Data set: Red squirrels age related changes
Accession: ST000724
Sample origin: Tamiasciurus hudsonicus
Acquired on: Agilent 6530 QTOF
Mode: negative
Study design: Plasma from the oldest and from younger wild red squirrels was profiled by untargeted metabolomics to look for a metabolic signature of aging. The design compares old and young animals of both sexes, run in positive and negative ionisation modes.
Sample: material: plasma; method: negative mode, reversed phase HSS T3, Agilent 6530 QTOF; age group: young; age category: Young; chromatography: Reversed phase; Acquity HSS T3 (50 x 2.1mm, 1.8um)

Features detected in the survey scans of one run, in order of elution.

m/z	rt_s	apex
389.149	1363	1.5e3
610.380	1363	1.3e3
605.440	1363	1.3e3
361.238	1363	5.5e3
659.506	1363	3.0e3
432.164	1363	2.1e3
698.422	1363	1.5e3
562.338	1363	1.4e3
476.187	1364	4.6e3
851.596	1364	3.7e3
451.167	1364	2.1e3
490.164	1364	1.6e3
396.224	1364	1.6e3
628.328	1364	1.6e3
672.404	1364	1.2e3
944.642	1364	4.7e3
685.404	1364	3.5e3
734.422	1364	3.2e3
967.633	1364	2.5e3
968.643	1364	2.5e3
724.410	1364	1.5e3
401.291	1365	6.1e3
403.158	1365	5.1e3
363.206	1365	4.9e3
945.647	1365	4.8e3
673.440	1365	4.5e3
922.641	1365	3.3e3
439.206	1365	2.7e3
483.302	1365	2.0e3
691.403	1365	2.0e3
861.555	1365	1.6e3
675.410	1365	1.1e3
422.134	1365	3.3e3
179.056	1365	2.9e3
690.400	1365	2.3e3
651.444	1365	2.3e3
321.179	1365	2.0e3
990.682	1365	1.5e3
684.420	1365	1.4e3
420.319	1365	1.4e3
725.576	1365	1.3e3
487.313	1365	1.2e3
924.640	1365	1.1e3
883.677	1366	6.2e3
379.270	1366	5.7e3
506.325	1366	5.4e3
658.391	1366	4.9e3
700.400	1366	4.5e3
442.072	1366	4.3e3
662.394	1366	4.1e3
436.125	1366	4.0e3
466.168	1366	4.0e3
663.399	1366	3.9e3
442.158	1366	3.9e3
701.400	1366	3.4e3
877.658	1366	3.3e3
951.661	1366	3.2e3
424.153	1366	3.2e3
639.413	1366	3.2e3
459.292	1366	3.1e3
640.406	1366	3.1e3
153.868	1366	2.8e3
456.139	1366	2.5e3
132.940	1366	2.5e3
467.174	1366	2.3e3
746.438	1366	2.0e3
680.388	1366	2.0e3
963.618	1366	2.0e3
155.866	1366	1.9e3
750.393	1366	1.7e3
676.397	1366	1.7e3
502.171	1366	1.6e3
732.428	1366	1.6e3
425.157	1366	1.6e3
752.401	1366	1.5e3
458.138	1366	1.4e3
614.507	1366	1.4e3
935.628	1366	1.3e3
457.148	1366	1.3e3
672.426	1366	1.2e3
225.061	1366	1.2e3
494.109	1366	1.1e3
405.172	1366	4.6e3
584.350	1366	4.3e3
694.431	1366	3.8e3
717.432	1366	3.5e3
433.172	1366	2.5e3
641.409	1366	2.2e3
377.167	1366	1.9e3
414.130	1366	1.9e3
375.223	1366	1.4e3
450.177	1366	1.2e3
806.399	1366	1.1e3
443.315	1367	4.3e3
651.374	1367	3.4e3
708.439	1367	3.1e3
394.183	1367	2.0e3
473.167	1367	1.6e3
586.347	1367	1.4e3
585.361	1367	1.2e3
729.388	1367	1.2e3
477.182	1367	1.9e3
455.333	1368	4.7e3
483.196	1368	3.1e3
419.136	1368	2.7e3
816.601	1368	1.7e3
399.326	1368	1.5e3
313.237	1368	1.2e3
495.152	1368	1.1e3
597.174	1368	1.1e3
417.136	1368	4.6e3
408.162	1368	4.5e3
429.161	1368	2.9e3
341.269	1368	2.8e3
674.421	1368	2.8e3
540.332	1368	1.6e3
573.355	1368	1.3e3
706.427	1368	1.1e3
829.654	1369	4.6e3
335.221	1369	2.3e3
454.188	1369	1.5e3
605.439	1369	1.3e3
564.328	1369	1.3e3
832.652	1369	1.2e3
421.330	1369	1.8e3
440.187	1369	1.7e3
380.272	1369	1.5e3
173.961	1369	1.3e3
566.347	1369	1.2e3
457.141	1369	1.2e3
609.468	1369	1.2e3
552.366	1370	5.1e3
532.302	1370	4.0e3
119.909	1370	1.7e3
522.271	1370	1.7e3
600.291	1370	1.6e3
591.460	1370	1.3e3
542.335	1370	1.3e3
138.893	1370	1.1e3
474.208	1370	1.1e3
467.319	1370	5.1e3
415.320	1370	2.2e3
893.539	1370	1.5e3
483.315	1370	1.3e3
299.259	1371	5.8e3
650.369	1371	5.6e3
574.345	1371	3.7e3
508.273	1371	2.6e3
494.328	1371	2.6e3
640.338	1371	2.3e3
192.929	1371	1.8e3
129.936	1371	1.6e3
173.958	1371	1.2e3
283.265	1371	2.1e3
446.208	1371	1.3e3
450.168	1372	1.5e3
754.483	1372	1.4e3
369.243	1373	6.5e3
613.400	1373	5.9e3
534.320	1373	5.0e3
663.414	1373	4.3e3
670.430	1373	4.0e3
764.615	1373	3.8e3
653.400	1373	3.8e3
611.400	1373	3.7e3
377.140	1373	3.0e3
544.354	1373	2.9e3
592.413	1373	2.9e3
637.517	1373	2.4e3
622.375	1373	2.3e3
370.184	1373	2.3e3
256.380	1373	2.2e3
659.403	1373	2.1e3
481.331	1373	2.0e3
390.130	1373	2.0e3
671.424	1373	2.0e3
431.193	1373	1.8e3
524.290	1373	1.7e3
385.103	1373	1.7e3
744.543	1373	1.7e3
681.390	1373	1.4e3
696.436	1373	1.4e3
451.167	1373	1.3e3
738.440	1373	1.3e3
339.150	1373	1.2e3
414.196	1373	1.2e3
968.631	1373	1.1e3
982.620	1373	1.1e3
487.303	1373	1.1e3
710.419	1373	1.1e3
511.474	1373	6.9e3
644.411	1373	6.9e3
418.158	1373	5.8e3
652.406	1373	5.5e3
811.678	1373	4.7e3
684.445	1373	4.6e3
610.394	1373	4.6e3
848.655	1373	4.6e3
669.430	1373	4.5e3
873.644	1373	4.5e3
